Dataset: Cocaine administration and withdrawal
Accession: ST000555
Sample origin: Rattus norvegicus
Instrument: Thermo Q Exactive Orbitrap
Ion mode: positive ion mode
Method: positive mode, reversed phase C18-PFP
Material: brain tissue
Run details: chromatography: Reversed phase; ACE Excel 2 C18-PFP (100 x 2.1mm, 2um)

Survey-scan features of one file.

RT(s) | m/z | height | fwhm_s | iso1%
232 | 931.3 | 4.4e4 | 2 | -
232 | 653.0 | 3.9e4 | 3 | -
233 | 847.8 | 1.5e5 | 3 | 54
233 | 565.6 | 1.3e5 | 3 | 24
233 | 408.0 | 1.0e5 | 3 | 29
233 | 944.3 | 8.8e4 | 3 | -
233 | 777.2 | 4.7e4 | 2 | -
233 | 190.2 | 8.1e4 | 2 | -
233 | 424.8 | 4.4e4 | 3 | -
233 | 526.4 | 4.1e4 | 3 | -
234 | 173.1 | 1.3e5 | 3 | -
234 | 222.1 | 7.5e4 | 2 | -
234 | 757.0 | 6.1e4 | 2 | -
234 | 456.4 | 5.2e4 | 2 | -
234 | 147.1 | 8.7e4 | 8 | -
234 | 129.2 | 5.3e4 | 7 | -
234 | 513.9 | 4.4e4 | 2 | -
234 | 494.4 | 4.3e4 | 2 | -
234 | 224.2 | 4.2e4 | 3 | -
235 | 284.0 | 8.3e4 | 2 | 33
235 | 818.9 | 7.1e4 | 2 | -
235 | 978.2 | 4.1e4 | 7 | -
235 | 992.3 | 7.1e4 | 3 | -
235 | 803.7 | 6.7e4 | 3 | -
235 | 920.0 | 6.6e4 | 1 | -
235 | 921.0 | 6.4e4 | 3 | -
235 | 159.2 | 5.7e4 | 3 | -
235 | 274.1 | 5.3e4 | 2 | -
235 | 893.1 | 5.2e4 | 2 | -
235 | 164.2 | 4.9e4 | 29 | -
235 | 770.2 | 4.7e4 | 4 | -
235 | 926.9 | 4.6e4 | 10 | -
236 | 294.2 | 1.4e5 | 3 | 20
236 | 212.1 | 1.1e5 | 3 | -
236 | 969.4 | 1.1e5 | 2 | -
236 | 972.6 | 6.8e4 | 5 | -
236 | 961.1 | 6.6e4 | 7 | 51
236 | 991.5 | 5.9e4 | 3 | -
236 | 900.6 | 4.8e4 | 4 | -
236 | 812.9 | 4.1e4 | 2 | -
